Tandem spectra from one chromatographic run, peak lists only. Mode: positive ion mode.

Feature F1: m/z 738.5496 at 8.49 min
104.1117 [27]
109.1043 [28]
120.0868 [27]
131.0780 [25]
135.0007 [28]
184.0745 [40]
200.9522 [74]
211.2088 [33]
216.9188 [67]
226.9529 [44]
236.9290 [25]
260.9555 [25]
270.9689 [64]
401.2990 [61]
402.2881 [45]
467.2543 [60]
544.2472 [116]
558.4523 [47]
595.4470 [56]
597.5025 [50]
598.4920 [27]
682.4833 [52]
738.5431 [999]

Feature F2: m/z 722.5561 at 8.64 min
134.9998 [17]
158.9657 [18]
170.0547 [12]
174.9374 [12]
184.0301 [16]
184.0732 [345]
184.8843 [16]
185.0744 [29]
200.9524 [50]
203.0447 [29]
216.9225 [17]
226.9499 [16]
236.1480 [13]
244.9761 [29]
259.0034 [13]
324.2672 [12]
329.2163 [12]
362.2611 [16]
378.9115 [16]
415.3222 [42]
416.2650 [14]
539.5266 [15]
543.4127 [12]
544.2727 [13]
722.5532 [999]

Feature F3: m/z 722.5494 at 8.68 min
121.1058 [18]
135.0020 [18]
174.9546 [40]
177.0485 [18]
184.0727 [391]
185.0536 [18]
185.0681 [31]
200.9525 [44]
226.9492 [28]
310.9153 [24]
314.9937 [23]
339.2652 [21]
380.9433 [23]
385.2672 [30]
392.7800 [20]
416.0457 [18]
539.4224 [21]
541.4656 [20]
542.4883 [40]
544.2770 [22]
703.3996 [20]
722.5578 [999]

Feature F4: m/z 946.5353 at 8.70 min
135.0044 [60]
146.9815 [81]
164.0078 [72]
200.9515 [77]
206.0085 [144]
226.9574 [148]
242.0220 [65]
270.9740 [155]
275.1263 [58]
290.0409 [347]
301.1503 [63]
308.0511 [72]
319.0735 [78]
325.9815 [74]
326.0625 [999]
327.0671 [85]
336.9108 [74]
361.2596 [71]
463.2075 [72]
625.5236 [56]
645.4861 [125]
647.4908 [104]
745.4793 [123]
784.4940 [382]
785.4859 [63]
786.5038 [77]
808.4896 [215]
809.4880 [151]
826.4940 [256]
827.4217 [139]
827.4898 [119]
828.5016 [71]
910.5188 [151]
911.5353 [66]
928.4965 [95]
946.5317 [765]

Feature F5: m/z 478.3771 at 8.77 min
135.0017 [29]
139.0885 [27]
171.0851 [26]
184.8903 [28]
238.0790 [26]
253.1182 [93]
254.1289 [29]
277.2443 [27]
280.3031 [31]
292.2894 [41]
434.3699 [23]
476.3513 [24]
476.4041 [35]
478.3774 [999]

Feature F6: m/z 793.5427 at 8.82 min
135.0044 [101]
146.9813 [440]
158.9629 [148]
184.0349 [96]
184.0736 [574]
185.0739 [112]
188.0172 [57]
200.9499 [115]
212.0351 [50]
216.9268 [80]
221.1326 [51]
226.9478 [229]
244.9822 [51]
270.9613 [107]
320.8615 [59]
451.1411 [50]
502.4680 [64]
520.5049 [53]
542.4125 [194]
542.4816 [813]
543.3231 [56]
543.4898 [502]
544.2712 [54]
544.4937 [169]
589.8750 [55]
613.4775 [66]
653.4942 [68]
666.4851 [999]
667.4849 [633]
668.4885 [133]
725.5645 [848]
726.4209 [67]
726.4932 [122]
726.5521 [286]
727.5379 [65]
728.5529 [56]

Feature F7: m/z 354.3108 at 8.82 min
124.9991 [88]
133.0673 [20]
143.0728 [59]
144.0690 [23]
145.0879 [36]
184.0718 [558]
185.0739 [35]
218.9130 [21]
253.1316 [19]
264.2681 [273]
265.2727 [78]
354.3135 [999]

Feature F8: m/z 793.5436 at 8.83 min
135.0021 [66]
146.9809 [163]
147.9901 [42]
184.0753 [522]
185.0784 [57]
216.9208 [45]
226.9443 [119]
270.9695 [71]
318.9070 [42]
326.8845 [57]
336.9202 [47]
349.0208 [50]
362.9206 [43]
378.9233 [49]
386.2839 [43]
469.3589 [126]
520.4936 [80]
542.3972 [93]
542.4934 [913]
543.4945 [399]
544.2476 [52]
544.4365 [41]
544.4871 [85]
653.5198 [47]
666.3500 [67]
666.4811 [999]
667.4888 [503]
668.4792 [118]
725.5058 [263]
725.5596 [940]
726.2501 [42]
726.5472 [285]
726.5983 [128]
727.5746 [95]
772.5511 [49]
790.5302 [43]

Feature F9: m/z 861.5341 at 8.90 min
120.9606 [55]
123.1176 [51]
146.9843 [218]
158.9545 [97]
200.9480 [91]
226.9492 [256]
236.0286 [220]
238.0420 [50]
270.9752 [108]
286.0427 [51]
352.8817 [60]
396.0299 [54]
542.3629 [51]
542.4905 [786]
543.4986 [310]
544.2236 [65]
544.4857 [78]
605.3936 [51]
623.4815 [52]
645.4831 [54]
666.3729 [89]
666.4859 [999]
667.4272 [91]
667.4881 [352]
668.4462 [82]
668.4923 [69]
668.5269 [80]
725.4496 [159]
725.5495 [700]
726.5007 [194]
726.5654 [346]
727.5490 [123]
743.4979 [52]
802.5307 [65]
808.5057 [51]
859.6072 [54]

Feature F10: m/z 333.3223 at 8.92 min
108.0746 [29]
122.0859 [28]
123.0920 [230]
124.0905 [26]
129.0717 [26]
136.1025 [27]
148.1074 [36]
149.0813 [29]
248.2349 [31]
291.2657 [27]
304.2705 [33]
318.2535 [27]
318.2984 [48]
333.3231 [999]

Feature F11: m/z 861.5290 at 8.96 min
135.0019 [52]
146.9788 [151]
158.9706 [65]
164.0204 [80]
164.9895 [97]
184.0720 [80]
216.9244 [50]
220.0311 [50]
226.9474 [144]
236.0286 [105]
260.9555 [81]
326.0530 [103]
381.2417 [55]
385.9069 [50]
464.8634 [60]
502.4803 [77]
502.5301 [58]
542.4867 [815]
543.3904 [58]
543.5005 [308]
544.2448 [68]
544.4885 [117]
666.2873 [75]
666.3635 [70]
666.4848 [999]
667.4816 [451]
668.4583 [72]
721.5026 [58]
724.5477 [53]
725.4150 [79]
725.5580 [703]
726.4100 [49]
726.5613 [300]
727.5150 [122]
727.5793 [158]
736.4243 [65]

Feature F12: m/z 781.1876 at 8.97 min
146.9841 [30]
167.0379 [12]
169.0567 [15]
184.0738 [57]
223.0633 [22]
224.0639 [19]
225.0381 [18]
226.9466 [24]
285.0037 [18]
287.0114 [18]
299.0604 [42]
300.0654 [25]
301.0553 [24]
303.0625 [13]
304.0256 [12]
355.0633 [33]
356.0702 [49]
357.0640 [37]
358.0676 [17]
359.0270 [30]
360.0296 [20]
361.0208 [20]
371.0867 [12]
373.0946 [22]
375.0732 [19]
430.0910 [20]
447.0847 [12]
542.4879 [54]
543.4996 [14]
544.2657 [17]
666.4810 [48]
667.4759 [15]
725.5297 [24]
725.5660 [38]
726.5714 [16]
781.1912 [999]

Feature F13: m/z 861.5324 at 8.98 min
146.9810 [324]
164.0106 [66]
200.9245 [77]
200.9507 [66]
216.9183 [54]
226.9509 [242]
236.0203 [72]
315.0076 [57]
326.2103 [63]
326.9749 [51]
420.8694 [54]
488.9045 [50]
503.4805 [57]
520.5162 [81]
521.4688 [54]
522.7915 [51]
542.3782 [61]
542.4958 [721]
543.4994 [352]
544.2247 [51]
544.2861 [107]
544.4836 [59]
666.3693 [145]
666.4855 [679]
667.4894 [533]
668.4774 [75]
725.4065 [84]
725.4592 [143]
725.5570 [999]
726.5592 [363]
727.4984 [52]
727.5615 [111]

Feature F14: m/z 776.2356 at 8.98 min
146.9836 [122]
158.9678 [74]
167.0548 [248]
184.0454 [131]
184.0752 [543]
200.9481 [226]
223.0621 [627]
224.0332 [76]
225.0421 [226]
226.9507 [120]
239.0872 [77]
281.0509 [116]
285.0153 [217]
287.0065 [95]
298.0726 [80]
299.0589 [910]
300.0043 [75]
300.0599 [201]
301.0607 [159]
341.0181 [85]
344.9852 [103]
355.0704 [999]
356.0671 [455]
357.0667 [296]
359.0238 [453]
360.0179 [237]
361.0157 [91]
371.0955 [278]
372.0947 [119]
373.0872 [300]
374.0853 [77]
415.0365 [124]
429.0847 [309]
431.0802 [107]
593.4504 [112]
717.4294 [103]

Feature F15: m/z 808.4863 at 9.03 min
135.0054 [33]
146.9798 [66]
167.9530 [47]
167.9825 [186]
168.9857 [35]
184.0754 [278]
185.9707 [39]
185.9925 [83]
200.9516 [97]
216.9283 [31]
226.9278 [47]
226.9548 [58]
270.9691 [45]
301.2010 [48]
327.2279 [31]
373.2107 [146]
415.2304 [64]
437.2123 [41]
469.3275 [49]
480.2363 [60]
487.1940 [80]
488.2344 [28]
542.4892 [37]
544.2489 [40]
546.2827 [30]
552.1985 [32]
552.2477 [119]
553.2591 [36]
627.4883 [31]
627.5460 [63]
666.4856 [52]
751.5121 [36]
752.5127 [38]
765.4001 [50]
765.4537 [40]
808.4934 [999]

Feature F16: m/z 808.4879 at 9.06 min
120.9672 [23]
146.9799 [51]
158.9424 [27]
158.9593 [29]
164.0135 [27]
167.9785 [152]
184.0683 [127]
185.0760 [29]
185.9848 [88]
200.9535 [25]
216.9106 [26]
226.9465 [39]
270.9833 [30]
301.1987 [38]
302.2159 [46]
373.2071 [193]
374.2109 [47]
415.2132 [59]
437.2024 [31]
469.3252 [22]
480.2381 [69]
487.2243 [216]
509.1734 [26]
530.2517 [39]
544.2651 [26]
545.2702 [26]
552.2434 [97]
553.2098 [25]
553.2552 [28]
554.2477 [24]
626.5558 [24]
626.5858 [26]
725.5830 [25]
751.5604 [21]
766.4081 [21]
808.4828 [999]

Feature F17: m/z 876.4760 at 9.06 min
135.0037 [60]
146.9784 [33]
158.9668 [32]
167.9805 [71]
185.9727 [48]
192.9113 [34]
200.9513 [134]
226.9545 [81]
262.9442 [31]
336.9278 [45]
355.1900 [31]
373.2053 [63]
410.8564 [33]
480.2383 [43]
487.2279 [52]
488.1778 [48]
491.3304 [32]
544.2715 [36]
552.2037 [40]
552.2611 [50]
575.4933 [41]
666.4097 [32]
666.4786 [41]
670.1748 [37]
808.3129 [69]
808.4835 [999]
809.2947 [38]
809.4904 [571]
810.3185 [37]
810.4861 [143]
810.5771 [56]

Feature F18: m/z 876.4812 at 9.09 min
134.9558 [30]
167.9781 [34]
185.9924 [104]
197.1857 [27]
200.9357 [42]
206.0126 [26]
216.9226 [47]
226.9554 [55]
243.9483 [29]
270.9555 [30]
270.9797 [42]
301.1978 [43]
310.9269 [30]
336.9336 [46]
338.9559 [37]
339.9911 [28]
373.2114 [41]
415.2253 [33]
421.9143 [29]
456.8963 [31]
487.2155 [52]
488.2076 [52]
544.2694 [72]
552.2389 [39]
575.4654 [31]
666.4767 [51]
693.4815 [45]
725.5583 [49]
752.5413 [32]
787.5314 [28]
808.4859 [999]
809.3399 [31]
809.4395 [205]
809.4998 [531]
810.4993 [156]
811.4964 [40]

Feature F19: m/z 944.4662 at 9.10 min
135.0056 [40]
158.9684 [53]
167.9750 [98]
181.1087 [33]
200.9448 [48]
204.0993 [33]
216.9234 [66]
226.9426 [80]
245.9208 [32]
262.1251 [33]
271.2592 [33]
336.9268 [35]
354.8971 [34]
362.1869 [34]
437.1891 [33]
464.8858 [39]
480.2518 [32]
487.2181 [38]
501.3252 [38]
542.5084 [40]
544.2627 [50]
552.2459 [62]
608.8694 [47]
725.5138 [39]
726.5522 [35]
765.4161 [36]
808.3196 [41]
808.4911 [999]
809.2261 [64]
809.4931 [483]
809.6133 [42]
810.4677 [119]
811.4778 [32]
817.4882 [34]

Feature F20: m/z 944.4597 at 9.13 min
146.9839 [32]
147.9876 [33]
167.9773 [82]
185.9938 [42]
188.0429 [38]
198.9688 [32]
200.9490 [45]
216.9029 [34]
226.9570 [81]
270.9716 [34]
300.8975 [42]
336.9158 [34]
349.1265 [42]
373.2139 [64]
396.8777 [46]
415.2193 [60]
437.1529 [38]
465.2615 [35]
487.2031 [45]
488.2029 [46]
542.4757 [39]
544.2646 [65]
546.2548 [34]
552.2466 [37]
582.8846 [33]
624.8662 [39]
668.4865 [43]
725.5673 [71]
726.5036 [36]
808.4915 [999]
809.3963 [73]
809.4912 [554]
810.4175 [46]
810.4893 [164]
876.4713 [42]
941.5864 [34]

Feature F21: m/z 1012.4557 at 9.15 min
135.0010 [64]
146.9790 [44]
158.9641 [74]
184.0747 [61]
200.9512 [41]
226.9477 [116]
270.9663 [54]
336.9208 [74]
472.8908 [52]
472.9328 [43]
497.0309 [41]
542.4357 [72]
542.4861 [43]
544.2908 [76]
666.4727 [126]
667.4861 [44]
725.5373 [82]
725.5775 [97]
727.5828 [47]
808.3528 [122]
808.4855 [999]
809.4756 [244]
810.5096 [140]
813.5152 [59]
833.2440 [132]
855.5582 [41]
866.5219 [41]
876.4698 [77]
877.4968 [79]
944.5693 [45]

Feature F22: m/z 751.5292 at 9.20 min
112.0919 [30]
145.0554 [27]
169.0867 [29]
184.0028 [33]
184.0293 [41]
184.0720 [999]
185.0816 [56]
201.1497 [26]
216.8922 [31]
219.2134 [24]
226.9517 [100]
301.1950 [25]
311.2527 [38]
361.2617 [58]
495.1271 [25]
495.2941 [152]
496.2986 [36]
497.3007 [119]
498.3137 [32]
544.2923 [24]
611.4698 [28]
751.5364 [353]

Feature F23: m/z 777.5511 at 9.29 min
135.0057 [28]
146.9848 [78]
184.0430 [112]
184.0730 [999]
185.0720 [28]
226.9516 [30]
250.1709 [36]
261.2085 [26]
290.9273 [27]
291.2872 [25]
311.2380 [26]
312.0217 [25]
332.2158 [25]
386.2453 [28]
494.3159 [29]
497.2964 [43]
520.8733 [26]
521.3086 [99]
522.3137 [34]
524.3427 [27]
542.4974 [25]
571.4644 [32]
593.4564 [36]
594.4274 [25]
638.4838 [25]
717.4400 [33]
774.6241 [30]
777.5515 [308]

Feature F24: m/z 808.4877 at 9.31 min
109.0804 [69]
120.9473 [60]
120.9721 [55]
124.9387 [49]
146.9857 [64]
147.0790 [44]
164.0070 [123]
167.9790 [258]
176.9895 [97]
184.0314 [96]
184.0720 [999]
185.0790 [126]
185.9882 [84]
216.9248 [74]
226.9584 [56]
294.9335 [47]
301.2074 [133]
302.9106 [45]
334.8138 [46]
352.8724 [49]
373.1945 [141]
415.2268 [51]
423.3980 [44]
437.2123 [87]
480.2523 [88]
487.2172 [95]
509.2139 [48]
552.2545 [81]
627.5240 [54]
649.4162 [45]
671.4713 [101]
751.2040 [45]
751.5273 [56]
769.4639 [51]
806.5609 [66]
808.4827 [875]

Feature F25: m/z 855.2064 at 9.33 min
146.9881 [15]
167.0577 [14]
184.0746 [28]
223.0589 [16]
225.0375 [11]
226.9629 [9]
270.9736 [11]
285.0091 [28]
286.9938 [12]
297.0771 [8]
299.0599 [25]
300.0503 [9]
301.0560 [12]
355.0680 [47]
356.0421 [24]
356.0694 [36]
357.0616 [29]
358.0659 [24]
359.0305 [21]
359.0612 [13]
360.0232 [21]
361.0218 [26]
371.1042 [17]
372.0984 [14]
373.0774 [24]
374.0976 [19]
429.0880 [11]
430.0771 [8]
431.0861 [17]
542.5120 [8]
666.4686 [9]
669.4691 [17]
670.4811 [9]
725.5461 [12]
853.4985 [10]
855.2078 [999]

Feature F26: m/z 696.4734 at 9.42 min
152.0295 [22]
158.9623 [37]
190.9272 [21]
216.9159 [34]
218.9220 [24]
226.9266 [27]
226.9543 [39]
325.1999 [25]
560.3276 [23]
560.3749 [66]
560.4971 [999]
561.5027 [360]
562.5099 [112]
693.4066 [20]
693.4735 [28]

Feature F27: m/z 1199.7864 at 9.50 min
226.9505 [381]
355.0633 [518]
420.8657 [486]
429.0850 [359]
620.2955 [465]
725.5338 [999]
726.4781 [423]
726.5256 [486]
726.5886 [529]
797.6690 [545]
808.4921 [428]
842.4047 [412]
1197.8567 [396]

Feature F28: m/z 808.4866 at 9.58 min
124.9365 [54]
134.9975 [100]
158.9660 [104]
164.0120 [138]
167.9429 [67]
167.9799 [150]
184.0726 [143]
185.9672 [74]
185.9910 [165]
200.9527 [296]
216.9288 [89]
226.9461 [130]
227.8988 [60]
270.9788 [146]
271.9913 [55]
301.1732 [105]
301.2019 [64]
336.9106 [88]
374.2285 [69]
396.8881 [72]
420.8804 [52]
461.2216 [74]
480.2295 [75]
487.2298 [188]
488.2184 [74]
544.1836 [55]
552.2423 [123]
553.2538 [69]
566.8448 [52]
574.5098 [53]
671.4984 [54]
725.5375 [53]
765.4427 [92]
808.4879 [999]

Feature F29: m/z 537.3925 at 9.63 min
167.0551 [30]
175.0216 [30]
200.9494 [186]
206.8351 [27]
219.9319 [27]
264.2668 [168]
266.2795 [28]
282.2632 [30]
284.2989 [80]
286.9431 [26]
369.2102 [50]
504.5037 [27]
537.3907 [999]

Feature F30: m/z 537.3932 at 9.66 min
133.0613 [46]
200.9480 [146]
256.2648 [68]
264.2665 [82]
266.2849 [62]
282.2856 [43]
284.2873 [61]
326.1288 [48]
377.0834 [41]
401.3286 [48]
535.3099 [51]
537.3932 [999]

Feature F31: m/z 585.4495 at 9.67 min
135.0068 [136]
158.9622 [41]
175.0397 [51]
176.0521 [45]
177.0107 [46]
193.0799 [36]
199.1523 [36]
200.9505 [105]
216.9218 [81]
226.9457 [95]
243.9386 [58]
244.8486 [48]
269.1284 [36]
277.1319 [38]
285.1136 [44]
383.1719 [36]
511.3670 [70]
512.3735 [45]
529.3873 [73]
585.4431 [999]

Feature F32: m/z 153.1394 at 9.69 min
95.0737 [42]
96.0795 [50]
98.0846 [109]
111.0955 [123]
125.1088 [40]
153.1383 [999]

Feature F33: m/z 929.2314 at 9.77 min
158.9623 [43]
216.9032 [56]
220.0173 [41]
223.0672 [53]
226.9472 [195]
228.0862 [40]
241.0938 [42]
270.9779 [87]
290.0356 [76]
299.0562 [101]
300.0608 [37]
308.0515 [52]
315.0084 [47]
326.0565 [214]
327.0673 [45]
341.2931 [47]
355.0624 [105]
356.0753 [43]
357.0725 [78]
359.0310 [111]
360.0089 [42]
361.0199 [41]
373.1094 [40]
396.8935 [47]
432.0811 [50]
542.4869 [62]
603.4934 [42]
625.5305 [37]
627.4670 [42]
627.5337 [85]
628.5216 [47]
666.3668 [44]
666.4722 [97]
725.5606 [238]
726.5606 [71]
929.2302 [999]

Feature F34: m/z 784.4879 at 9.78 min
120.9685 [110]
145.9964 [68]
158.9665 [137]
162.0653 [70]
164.0100 [234]
167.9831 [158]
184.0747 [185]
185.9879 [142]
216.9216 [137]
218.9237 [74]
226.9469 [463]
242.9289 [75]
244.9781 [98]
301.2137 [126]
315.0047 [87]
349.2045 [129]
350.1930 [76]
352.8971 [84]
378.9155 [68]
415.1796 [100]
415.2222 [126]
463.2161 [205]
464.2131 [116]
485.1950 [73]
528.2468 [245]
543.5012 [67]
623.4935 [132]
645.4774 [521]
646.4835 [122]
650.5016 [66]
663.5029 [66]
725.5584 [117]
741.4503 [106]
743.4696 [132]
745.4661 [84]
784.4812 [999]

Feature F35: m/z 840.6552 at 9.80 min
116.0704 [24]
158.9587 [114]
174.9589 [24]
209.9253 [25]
216.9219 [45]
226.9500 [501]
264.0017 [26]
268.9433 [31]
294.9269 [44]
299.0250 [26]
301.2068 [73]
336.9288 [33]
341.2952 [29]
362.9249 [182]
399.2922 [30]
430.8912 [50]
430.9108 [59]
542.4670 [32]
627.5325 [24]
698.5476 [24]
784.4818 [87]
840.6593 [999]

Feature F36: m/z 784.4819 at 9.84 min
120.9646 [154]
124.0842 [330]
125.0865 [107]
146.9819 [63]
164.0080 [480]
167.9811 [288]
174.9521 [63]
184.0690 [161]
185.9896 [139]
200.9504 [76]
216.9013 [63]
216.9252 [100]
226.9505 [251]
232.9034 [75]
301.2096 [81]
310.9369 [96]
312.0414 [58]
349.2094 [189]
415.2117 [92]
463.1599 [57]
463.2141 [141]
480.2437 [135]
496.2600 [61]
528.2292 [193]
542.4758 [74]
543.4946 [58]
623.4943 [65]
645.4733 [367]
646.4787 [65]
646.5218 [55]
666.4769 [61]
667.4869 [63]
741.4675 [63]
743.4539 [168]
780.6375 [59]
784.4904 [999]

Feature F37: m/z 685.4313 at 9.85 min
685.4318 [999]

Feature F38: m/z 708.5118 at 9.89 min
132.9755 [48]
175.0378 [52]
176.0608 [69]
184.0656 [151]
200.9436 [149]
216.8762 [61]
226.9556 [131]
304.9799 [48]
312.9957 [50]
439.2082 [88]
495.2029 [98]
495.2622 [999]
496.2732 [346]
497.2614 [113]
551.3293 [481]
552.2433 [65]
552.3336 [210]
553.3309 [48]
607.3866 [509]
608.3420 [106]
608.3867 [154]
609.3751 [47]
639.5078 [62]
663.4493 [304]
664.4569 [167]

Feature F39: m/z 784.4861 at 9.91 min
107.9673 [73]
120.9651 [95]
124.0862 [588]
164.0063 [234]
167.9800 [369]
184.0353 [79]
184.0736 [212]
185.9895 [294]
216.9173 [107]
218.9218 [116]
226.9463 [137]
232.9100 [82]
270.9722 [68]
301.2155 [134]
310.9158 [64]
349.1496 [73]
349.2130 [168]
362.9290 [72]
415.2122 [117]
463.1967 [140]
463.2241 [211]
464.2285 [63]
480.1357 [66]
485.2016 [89]
487.2239 [73]
528.2513 [225]
542.4867 [80]
623.4503 [73]
623.5071 [101]
645.4856 [234]
646.4974 [82]
647.5105 [65]
666.4938 [72]
743.4259 [92]
743.4623 [127]
784.4859 [999]

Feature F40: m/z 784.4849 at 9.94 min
105.0590 [54]
120.9669 [53]
124.0672 [65]
124.0859 [209]
164.0070 [200]
164.9135 [47]
167.9808 [211]
184.0652 [120]
185.9831 [99]
216.9291 [128]
218.9187 [54]
226.9451 [140]
232.9040 [70]
243.9425 [64]
270.9743 [47]
301.2009 [129]
349.1805 [63]
349.2132 [81]
378.9014 [71]
415.2189 [67]
463.1877 [155]
481.1975 [48]
485.2050 [57]
486.2055 [60]
528.2437 [167]
529.2468 [72]
589.5408 [53]
623.4795 [67]
623.5168 [111]
645.4276 [111]
645.4730 [189]
725.5489 [47]
726.5662 [60]
741.4357 [67]
743.4794 [82]
784.4858 [999]

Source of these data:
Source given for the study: animalia
MS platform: maXis
Preparation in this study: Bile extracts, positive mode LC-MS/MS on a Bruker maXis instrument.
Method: positive mode LC-MS/MS, maXis
Material: bile
Study: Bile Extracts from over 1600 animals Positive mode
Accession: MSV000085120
